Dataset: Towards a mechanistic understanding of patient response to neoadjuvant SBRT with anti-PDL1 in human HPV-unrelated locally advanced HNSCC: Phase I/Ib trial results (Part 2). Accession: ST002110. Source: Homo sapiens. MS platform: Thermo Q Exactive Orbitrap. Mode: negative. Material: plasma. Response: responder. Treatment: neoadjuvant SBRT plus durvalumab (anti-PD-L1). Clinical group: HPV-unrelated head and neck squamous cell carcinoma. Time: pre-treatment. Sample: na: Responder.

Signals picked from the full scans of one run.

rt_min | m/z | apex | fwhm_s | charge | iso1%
3.71 | 162.053 | 2.2e4 | 6 | - | -
3.71 | 379.252 | 1.9e5 | 3 | 1 | 23
3.71 | 107.036 | 1.3e5 | 15 | - | -
3.71 | 188.093 | 8.7e4 | 34 | - | -
3.71 | 613.559 | 8.6e4 | 2 | 1 | 43
3.71 | 224.057 | 7.5e4 | 41 | - | -
3.71 | 133.059 | 5.9e4 | 33 | - | -
3.71 | 159.041 | 4.5e4 | 39 | - | -
3.71 | 157.027 | 4.0e4 | 5 | - | -
3.71 | 445.371 | 3.9e4 | 2 | - | -
3.71 | 172.014 | 2.7e4 | 5 | - | -
3.71 | 166.040 | 2.6e4 | 3 | - | -
3.71 | 170.071 | 2.2e4 | 4 | - | -
3.71 | 143.043 | 2.2e4 | 3 | - | -
3.72 | 567.536 | 1.4e5 | 2 | 1 | 48
3.72 | 319.241 | 5.9e4 | 2 | - | -
3.76 | 554.302 | 2.0e5 | 2 | 1 | 22
3.76 | 309.280 | 1.5e5 | 2 | - | -
3.76 | 636.262 | 5.2e4 | 2 | - | -
3.76 | 792.532 | 4.2e4 | 4 | - | -
3.76 | 481.887 | 2.1e4 | 3 | - | -
3.77 | 102.955 | 1.8e5 | 2 | - | -
3.77 | 840.576 | 1.8e5 | 2 | 1 | 54
3.77 | 519.391 | 1.8e5 | 2 | 1 | 30
3.77 | 842.592 | 1.7e5 | 2 | 1 | 49
3.77 | 826.561 | 1.5e5 | 3 | 1 | 50
3.77 | 828.576 | 1.4e5 | 3 | 1 | 51
3.77 | 88.003 | 1.4e5 | 3 | - | -
3.77 | 868.608 | 1.2e5 | 2 | 1 | 46
3.77 | 134.046 | 1.1e5 | 2 | - | -
3.77 | 632.319 | 9.0e4 | 2 | - | -
3.77 | 351.203 | 7.7e4 | 2 | - | -
3.77 | 646.334 | 7.4e4 | 1 | - | -
3.77 | 104.952 | 6.2e4 | 1 | - | -
3.77 | 504.309 | 5.6e4 | 2 | - | -
3.77 | 116.034 | 5.3e4 | 2 | - | -
3.77 | 602.347 | 4.5e4 | 2 | - | -
3.77 | 588.330 | 4.3e4 | 3 | - | -
3.77 | 365.218 | 4.2e4 | 4 | - | -
3.77 | 305.197 | 3.6e4 | 3 | - | -
3.77 | 852.574 | 3.1e4 | 3 | - | -
3.77 | 552.331 | 3.1e4 | 2 | - | -
3.77 | 130.956 | 3.0e4 | 3 | - | -
3.77 | 478.294 | 3.0e4 | 2 | - | -
3.77 | 452.278 | 2.9e4 | 2 | - | -
3.77 | 869.675 | 2.8e4 | 2 | 1 | 72
3.77 | 156.990 | 1.9e5 | 1 | - | -
3.77 | 761.582 | 1.9e5 | 2 | 1 | 51
3.77 | 343.995 | 1.7e5 | 3 | - | -
3.77 | 115.002 | 1.4e5 | 2 | - | -
3.77 | 215.104 | 1.3e5 | 2 | - | -
3.77 | 96.055 | 1.3e5 | 3 | - | -
3.77 | 208.934 | 1.1e5 | 1 | - | -
3.77 | 854.592 | 1.1e5 | 3 | 1 | 49
3.77 | 149.082 | 1.0e5 | 3 | - | -
3.77 | 142.974 | 1.0e5 | 2 | - | -
3.77 | 137.034 | 9.0e4 | 3 | - | -
3.77 | 103.039 | 8.6e4 | 28 | - | -
3.77 | 132.867 | 8.5e4 | 1 | - | -
3.77 | 211.921 | 8.1e4 | 3 | - | -
3.77 | 201.113 | 7.4e4 | 5 | - | -
3.77 | 156.943 | 7.3e4 | 2 | - | -
3.77 | 128.958 | 6.5e4 | 1 | - | -
3.77 | 123.066 | 6.2e4 | 4 | - | -
3.77 | 857.675 | 6.1e4 | 2 | 1 | 71
3.77 | 191.093 | 5.9e4 | 3 | - | -
3.77 | 101.932 | 5.8e4 | 1 | - | -
3.77 | 871.691 | 5.7e4 | 2 | 1 | 52
3.77 | 137.023 | 5.7e4 | 2 | - | -
3.77 | 192.088 | 5.4e4 | 1 | - | -
3.77 | 745.551 | 5.4e4 | 2 | 1 | 44
3.77 | 135.970 | 5.4e4 | 1 | - | -
3.77 | 134.864 | 5.3e4 | 1 | - | -
3.77 | 137.082 | 5.2e4 | 3 | - | -
3.77 | 554.347 | 5.2e4 | 3 | - | -
3.77 | 885.549 | 5.1e4 | 2 | - | -
3.77 | 275.055 | 5.0e4 | 3 | - | -
3.77 | 151.061 | 4.9e4 | 3 | - | -
3.77 | 201.077 | 4.9e4 | 5 | - | -
3.77 | 864.576 | 4.7e4 | 2 | - | -
3.77 | 236.971 | 4.6e4 | 1 | - | -
3.77 | 176.093 | 4.4e4 | 3 | - | -
3.77 | 175.098 | 4.4e4 | 5 | - | -
3.77 | 850.561 | 4.4e4 | 3 | - | -
3.77 | 92.927 | 4.3e4 | 2 | - | -
3.77 | 866.591 | 4.0e4 | 2 | - | -
3.77 | 227.201 | 3.8e4 | 12 | - | -
3.77 | 290.776 | 3.8e4 | 5 | - | -
3.77 | 130.943 | 3.7e4 | 2 | - | -
3.77 | 482.255 | 3.5e4 | 1 | - | -
3.77 | 742.540 | 3.5e4 | 2 | - | -
3.77 | 476.278 | 3.4e4 | 3 | - | -
3.77 | 733.551 | 3.4e4 | 2 | - | -
3.77 | 766.539 | 3.3e4 | 2 | - | -
3.77 | 538.315 | 3.3e4 | 2 | - | -
3.77 | 540.367 | 3.3e4 | 2 | - | -
3.77 | 526.351 | 3.2e4 | 3 | - | -
3.77 | 229.120 | 3.2e4 | 2 | - | -
3.77 | 719.535 | 3.1e4 | 2 | - | -
3.77 | 843.658 | 3.1e4 | 2 | 1 | 62
3.77 | 163.098 | 3.0e4 | 2 | - | -
3.77 | 231.100 | 2.9e4 | 2 | - | -
3.77 | 94.924 | 2.7e4 | 2 | - | -
3.77 | 112.050 | 2.7e4 | 2 | - | -
3.77 | 219.088 | 2.6e4 | 3 | - | -
3.77 | 500.278 | 2.6e4 | 3 | - | -
3.77 | 199.097 | 2.5e4 | 6 | - | -
3.77 | 855.659 | 2.4e4 | 2 | - | -
3.77 | 206.104 | 2.3e4 | 2 | - | -
3.77 | 829.642 | 2.2e4 | 2 | - | -
3.77 | 229.108 | 2.1e4 | 5 | - | -
3.78 | 108.055 | 2.0e5 | 3 | - | -
3.78 | 272.883 | 1.9e5 | 1 | - | -
3.78 | 134.071 | 1.9e5 | 3 | - | -
3.78 | 188.971 | 1.8e5 | 2 | - | -
3.78 | 159.938 | 1.7e5 | 2 | - | -
3.78 | 138.066 | 1.6e5 | 3 | - | -
3.78 | 175.062 | 1.6e5 | 3 | - | -
3.78 | 162.077 | 1.4e5 | 3 | - | -
3.78 | 100.003 | 1.3e5 | 3 | - | -
3.78 | 177.077 | 1.2e5 | 3 | - | -
3.78 | 160.910 | 1.2e5 | 2 | - | -
3.78 | 160.934 | 1.2e5 | 2 | - | -
3.78 | 201.025 | 1.2e5 | 2 | - | -
3.78 | 234.975 | 1.2e5 | 1 | - | -
3.78 | 174.078 | 1.1e5 | 2 | - | -
3.78 | 192.911 | 1.1e5 | 1 | - | -
3.78 | 125.899 | 1.0e5 | 3 | - | -
3.78 | 162.066 | 1.0e5 | 3 | - | -
3.78 | 188.093 | 1.0e5 | 3 | - | -
3.78 | 288.778 | 1.0e5 | 2 | - | -
3.78 | 210.930 | 9.7e4 | 1 | - | -
3.78 | 133.039 | 9.6e4 | 3 | - | -
3.78 | 295.807 | 9.5e4 | 3 | - | -
3.78 | 165.077 | 9.5e4 | 3 | - | -
3.78 | 99.924 | 9.1e4 | 2 | - | -
3.78 | 189.077 | 9.0e4 | 3 | - | -
3.78 | 201.089 | 8.7e4 | 3 | - | -
3.78 | 160.062 | 8.6e4 | 3 | - | -
3.78 | 235.973 | 7.7e4 | 1 | - | -
3.78 | 227.105 | 7.6e4 | 3 | - | -
3.78 | 204.088 | 6.9e4 | 3 | - | -
3.78 | 216.089 | 5.8e4 | 3 | - | -
3.78 | 240.100 | 5.8e4 | 3 | - | -
3.78 | 759.566 | 5.3e4 | 2 | 1 | 60
3.78 | 187.073 | 4.8e4 | 3 | - | -
3.78 | 205.072 | 4.7e4 | 3 | - | -
3.78 | 788.547 | 4.5e4 | 2 | - | -
3.78 | 243.100 | 4.4e4 | 3 | - | -
3.78 | 232.924 | 4.3e4 | 2 | - | -
3.78 | 248.973 | 4.3e4 | 1 | - | -
3.78 | 164.082 | 4.3e4 | 4 | - | -
3.78 | 229.084 | 4.1e4 | 3 | - | -
3.78 | 202.109 | 4.0e4 | 2 | - | -
3.78 | 179.056 | 3.8e4 | 3 | - | -
3.78 | 193.072 | 3.8e4 | 3 | - | -
3.78 | 241.120 | 3.5e4 | 2 | - | -
3.78 | 171.019 | 3.5e4 | 17 | - | -
3.78 | 231.937 | 3.5e4 | 3 | - | -
3.78 | 230.104 | 3.4e4 | 3 | - | -
3.78 | 111.055 | 3.4e4 | 6 | - | -
3.78 | 172.993 | 3.2e4 | 2 | - | -
3.78 | 178.073 | 3.2e4 | 2 | - | -
3.78 | 215.092 | 3.0e4 | 4 | - | -
3.78 | 125.054 | 2.8e4 | 5 | - | -
3.78 | 189.089 | 2.8e4 | 4 | - | -
3.78 | 174.886 | 2.7e4 | 1 | - | -
3.78 | 142.050 | 2.5e4 | 5 | - | -
3.78 | 198.839 | 2.5e4 | 2 | - | -
3.78 | 138.018 | 2.3e4 | 8 | - | -
3.78 | 243.123 | 2.2e4 | 3 | - | -
3.78 | 787.598 | 2.2e4 | 2 | - | -
3.78 | 199.062 | 2.1e4 | 1 | - | -
3.79 | 197.901 | 1.5e5 | 1 | - | -
3.79 | 213.089 | 1.4e5 | 3 | - | -
3.79 | 200.093 | 1.4e5 | 3 | - | -
3.79 | 165.018 | 1.2e5 | 2 | - | -
3.79 | 225.089 | 1.1e5 | 3 | - | -
3.79 | 241.144 | 1.1e5 | 2 | - | -
3.79 | 237.089 | 9.1e4 | 3 | - | -
3.79 | 253.809 | 9.1e4 | 4 | - | -
3.79 | 174.952 | 8.9e4 | 3 | - | -
3.79 | 157.086 | 8.3e4 | 9 | - | -
3.79 | 187.009 | 8.1e4 | 3 | - | -
3.79 | 252.100 | 7.9e4 | 3 | - | -
3.79 | 239.105 | 7.9e4 | 3 | - | -
3.79 | 240.160 | 6.9e4 | 1 | - | -
3.79 | 158.071 | 6.9e4 | 3 | - | -
3.79 | 212.094 | 6.8e4 | 3 | - | -
3.79 | 183.067 | 6.5e4 | 4 | - | -
3.79 | 214.109 | 6.2e4 | 3 | - | -
3.79 | 131.070 | 6.1e4 | 4 | - | -
3.79 | 215.128 | 6.0e4 | 3 | - | -
3.79 | 203.092 | 5.3e4 | 6 | - | -
3.79 | 266.116 | 5.2e4 | 4 | - | -
3.79 | 144.976 | 5.0e4 | 4 | - | -
3.79 | 352.856 | 4.9e4 | 5 | - | -
3.79 | 142.980 | 4.8e4 | 3 | - | -
3.79 | 229.144 | 4.7e4 | 3 | - | -
3.79 | 212.926 | 4.4e4 | 2 | - | -
3.79 | 145.086 | 4.4e4 | 5 | - | -
3.79 | 122.071 | 4.2e4 | 4 | - | -
3.79 | 254.116 | 3.8e4 | 3 | - | -
3.79 | 354.852 | 3.8e4 | 7 | - | -
3.79 | 268.131 | 3.7e4 | 2 | - | -
3.79 | 299.803 | 3.5e4 | 3 | - | -
3.79 | 255.100 | 3.2e4 | 1 | - | -
3.79 | 257.115 | 2.8e4 | 3 | - | -
3.79 | 137.071 | 2.6e4 | 4 | - | -
3.79 | 151.039 | 2.3e4 | 5 | - | -
3.79 | 221.081 | 2.2e4 | 3 | - | -
3.79 | 257.139 | 2.2e4 | 3 | - | -
3.79 | 242.176 | 1.7e5 | 2 | - | -
3.79 | 172.062 | 1.7e5 | 3 | - | -
3.79 | 198.078 | 1.3e5 | 3 | - | -
3.79 | 171.102 | 1.2e5 | 5 | - | -
3.79 | 243.160 | 1.1e5 | 2 | - | -
3.79 | 185.082 | 8.7e4 | 3 | - | -
3.79 | 202.073 | 7.7e4 | 3 | - | -
3.79 | 184.062 | 7.3e4 | 3 | - | -
3.79 | 185.117 | 4.5e4 | 4 | - | -
3.79 | 192.077 | 3.3e4 | 2 | - | -
3.79 | 269.176 | 3.2e4 | 2 | - | -
3.79 | 257.176 | 2.9e4 | 3 | - | -
3.80 | 144.056 | 1.7e5 | 3 | - | -
3.80 | 131.035 | 1.6e5 | 2 | - | -
3.80 | 111.019 | 1.3e5 | 3 | - | -
3.80 | 107.024 | 1.3e5 | 3 | - | -
3.80 | 81.044 | 1.2e5 | 3 | - | -
3.80 | 125.034 | 1.0e5 | 3 | - | -
3.80 | 149.046 | 9.8e4 | 3 | - | -
3.80 | 94.040 | 9.1e4 | 3 | - | -
3.80 | 119.060 | 9.0e4 | 19 | - | -
3.80 | 80.024 | 8.4e4 | 3 | - | -
3.80 | 161.046 | 8.0e4 | 3 | - | -
3.80 | 119.035 | 7.9e4 | 3 | - | -
3.80 | 164.045 | 7.8e4 | 3 | - | -
3.80 | 104.024 | 7.5e4 | 3 | - | -
3.80 | 84.008 | 7.5e4 | 3 | - | -
3.80 | 140.045 | 7.2e4 | 3 | - | -
3.80 | 180.940 | 6.8e4 | 2 | - | -
3.80 | 139.050 | 6.8e4 | 3 | - | -
3.80 | 178.061 | 6.6e4 | 3 | - | -
3.80 | 152.045 | 6.4e4 | 3 | - | -
3.80 | 135.055 | 6.0e4 | 4 | - | -
3.80 | 540.331 | 5.7e4 | 6 | - | -
3.80 | 67.029 | 5.2e4 | 3 | - | -
3.80 | 93.044 | 4.9e4 | 4 | - | -
3.80 | 102.018 | 4.6e4 | 4 | - | -
3.80 | 166.061 | 4.5e4 | 4 | - | -
3.80 | 180.077 | 4.1e4 | 4 | - | -
3.80 | 191.056 | 3.6e4 | 2 | - | -
3.80 | 152.082 | 3.3e4 | 5 | - | -
3.80 | 285.207 | 3.2e4 | 4 | - | -
3.80 | 221.121 | 1.1e5 | 9 | - | -
3.80 | 73.028 | 1.1e5 | 9 | - | -
3.80 | 283.191 | 1.1e5 | 2 | - | -
3.80 | 282.207 | 1.0e5 | 2 | - | -
3.80 | 290.903 | 4.4e4 | 3 | - | -
3.80 | 112.936 | 3.7e4 | 4 | - | -
3.80 | 293.176 | 3.4e4 | 2 | - | -
3.80 | 215.165 | 3.2e4 | 5 | - | -
3.80 | 116.070 | 3.1e4 | 5 | - | -
3.80 | 160.976 | 2.8e4 | 3 | - | -
3.80 | 213.149 | 2.7e4 | 4 | - | -
3.80 | 199.133 | 2.7e4 | 4 | - | -
3.80 | 173.957 | 2.7e4 | 8 | - | -
3.80 | 124.965 | 2.6e4 | 2 | - | -
3.80 | 237.915 | 2.5e4 | 3 | - | -
3.80 | 241.074 | 2.4e4 | 14 | - | -
3.80 | 245.139 | 2.4e4 | 3 | - | -
3.80 | 156.000 | 2.1e4 | 9 | - | -
3.80 | 241.217 | 2.1e4 | 7 | - | -
3.80 | 270.812 | 2.0e4 | 8 | - | -
3.81 | 236.916 | 1.5e5 | 3 | - | -
3.81 | 76.969 | 1.5e5 | 16 | - | -
3.81 | 143.107 | 1.2e5 | 10 | - | -
3.81 | 154.946 | 1.2e5 | 7 | - | -
3.81 | 187.133 | 1.1e5 | 4 | - | -
3.81 | 347.003 | 1.0e5 | 8 | - | -
3.81 | 173.117 | 1.0e5 | 5 | - | -
3.81 | 201.149 | 6.3e4 | 4 | - | -
3.81 | 231.123 | 6.3e4 | 8 | - | -
3.81 | 156.996 | 5.5e4 | 5 | - | -
3.81 | 164.888 | 4.6e4 | 5 | - | -
3.81 | 306.960 | 4.3e4 | 8 | - | -
3.81 | 98.954 | 4.0e4 | 3 | - | -
3.81 | 202.902 | 3.6e4 | 7 | - | -
3.81 | 526.315 | 3.5e4 | 5 | - | -
3.81 | 281.249 | 3.5e4 | 8 | - | -
3.81 | 198.905 | 3.3e4 | 7 | - | -
3.81 | 285.989 | 3.1e4 | 5 | - | -
3.81 | 376.226 | 3.1e4 | 3 | - | -
3.81 | 558.333 | 3.1e4 | 5 | - | -
3.81 | 162.887 | 2.8e4 | 3 | - | -
3.81 | 189.112 | 2.7e4 | 5 | - | -
3.81 | 174.991 | 2.6e4 | 2 | - | -
3.81 | 313.238 | 2.2e4 | 2 | - | -
3.81 | 227.165 | 2.2e4 | 2 | - | -
3.81 | 359.171 | 2.0e4 | 5 | - | -
3.81 | 166.890 | 1.8e4 | 5 | - | -
3.82 | 299.099 | 9.0e4 | 13 | - | -
3.82 | 580.326 | 6.6e4 | 5 | 1 | 31
3.82 | 196.885 | 5.1e4 | 4 | - | -
3.82 | 201.904 | 3.2e4 | 9 | - | -
3.82 | 229.180 | 3.0e4 | 4 | - | -
3.82 | 161.889 | 3.0e4 | 3 | - | -
3.82 | 243.196 | 2.7e4 | 4 | - | -
3.82 | 292.900 | 2.7e4 | 4 | - | -
3.82 | 259.155 | 2.4e4 | 5 | - | -
3.82 | 118.941 | 2.1e4 | 3 | - | -
3.82 | 221.067 | 2.0e4 | 7 | - | -
3.82 | 640.291 | 1.6e4 | 5 | - | -
3.82 | 231.160 | 4.7e4 | 4 | - | -
3.82 | 217.144 | 3.7e4 | 5 | - | -
3.82 | 240.076 | 3.0e4 | 11 | - | -
3.82 | 199.169 | 2.8e4 | 13 | - | -
3.82 | 246.939 | 2.8e4 | 9 | - | -
3.82 | 346.055 | 2.3e4 | 8 | - | -
3.82 | 127.075 | 2.3e4 | 8 | - | -
3.82 | 273.207 | 2.0e4 | 4 | - | -
3.82 | 163.889 | 1.8e4 | 7 | - | -
3.82 | 310.283 | 1.6e4 | 4 | - | -
3.82 | 763.560 | 1.6e4 | 7 | - | -
3.82 | 136.990 | 1.5e4 | 6 | - | -
3.82 | 275.879 | 1.2e4 | 2 | - | -
3.83 | 238.911 | 1.3e5 | 5 | - | -
3.83 | 178.944 | 1.2e5 | 6 | - | -
3.83 | 245.175 | 2.8e4 | 5 | - | -
3.83 | 99.970 | 2.1e4 | 8 | - | -
3.83 | 269.212 | 1.7e4 | 6 | - | -
3.84 | 237.871 | 8.0e4 | 18 | - | -
3.84 | 277.874 | 7.5e4 | 5 | - | -
3.84 | 171.138 | 6.6e4 | 9 | - | -
3.84 | 204.903 | 5.0e4 | 7 | - | -
3.84 | 307.958 | 3.6e4 | 7 | - | -
3.84 | 348.997 | 2.8e4 | 8 | - | -
3.84 | 818.554 | 2.8e4 | 5 | 1 | 71
3.84 | 287.223 | 2.4e4 | 5 | - | -
3.84 | 356.847 | 2.2e4 | 5 | - | -
3.84 | 206.905 | 2.2e4 | 4 | - | -
3.84 | 93.000 | 1.8e4 | 12 | - | -
3.84 | 168.998 | 1.6e4 | 2 | - | -
3.84 | 590.346 | 1.6e4 | 6 | - | -
3.84 | 202.949 | 1.3e4 | 5 | - | -
3.84 | 885.547 | 1.2e4 | 5 | - | -
3.84 | 584.357 | 1.4e5 | 6 | 1 | 29
3.84 | 199.896 | 1.0e5 | 4 | - | -
3.84 | 238.870 | 8.7e4 | 16 | - | -
3.84 | 278.870 | 7.7e4 | 4 | 1 | 21
3.84 | 239.871 | 5.3e4 | 12 | - | -
3.84 | 271.228 | 4.6e4 | 6 | - | -
3.84 | 240.907 | 3.8e4 | 5 | - | -
3.84 | 316.890 | 2.6e4 | 5 | - | -
3.84 | 259.191 | 2.1e4 | 4 | - | -
3.84 | 593.478 | 2.0e4 | 3 | - | -
3.84 | 100.967 | 1.3e4 | 4 | - | -
3.85 | 240.870 | 1.3e5 | 17 | - | -
3.85 | 378.241 | 9.4e4 | 6 | 1 | 23
3.85 | 133.013 | 4.7e4 | 11 | - | -
3.85 | 203.904 | 2.0e4 | 9 | - | -
3.85 | 262.819 | 1.6e4 | 6 | - | -
3.85 | 604.361 | 1.3e4 | 3 | - | -
3.86 | 201.892 | 2.7e4 | 4 | - | -
3.86 | 213.185 | 1.2e4 | 16 | - | -
3.86 | 147.029 | 4.8e4 | 13 | - | -
3.86 | 185.154 | 2.6e4 | 6 | - | -
3.86 | 152.885 | 1.3e4 | 4 | - | -
3.86 | 337.796 | 1.3e4 | 12 | - | -
3.86 | 606.339 | 1.2e4 | 3 | - | -
3.86 | 482.253 | 1.2e4 | 6 | - | -
3.87 | 348.000 | 1.0e5 | 18 | - | -
3.87 | 173.008 | 8.0e4 | 12 | - | -
3.87 | 234.872 | 7.2e4 | 19 | - | -
3.87 | 242.872 | 4.8e4 | 16 | - | -
3.87 | 150.888 | 3.5e4 | 6 | - | -
3.87 | 104.006 | 2.6e4 | 7 | - | -
3.87 | 299.958 | 2.5e4 | 11 | - | -
3.87 | 178.883 | 1.1e4 | 7 | - | -
3.88 | 161.912 | 1.6e4 | 12 | - | -
3.88 | 260.818 | 1.2e4 | 7 | - | -
3.88 | 309.856 | 1.2e4 | 6 | - | -
3.88 | 481.886 | 1.0e4 | 6 | - | -
3.88 | 116.933 | 1.8e5 | 9 | - | -
3.88 | 95.979 | 7.5e4 | 27 | - | -
3.88 | 129.018 | 5.8e4 | 12 | - | -
3.88 | 236.870 | 4.6e4 | 16 | - | -
3.88 | 161.099 | 4.1e4 | 11 | - | -
3.88 | 118.898 | 3.2e4 | 9 | - | -
3.88 | 207.105 | 3.1e4 | 16 | - | -
3.88 | 299.044 | 3.1e4 | 10 | - | -
3.88 | 143.914 | 3.1e4 | 7 | - | -
3.88 | 202.928 | 2.0e4 | 13 | - | -
3.88 | 264.952 | 1.5e4 | 8 | - | -
3.88 | 380.257 | 1.2e4 | 3 | - | -
3.88 | 149.060 | 1.0e4 | 18 | - | -
3.90 | 78.958 | 1.3e5 | 17 | - | -
3.90 | 568.772 | 6.0e4 | 20 | - | -
3.90 | 294.993 | 5.9e4 | 9 | - | -
3.90 | 136.897 | 4.4e4 | 5 | - | -
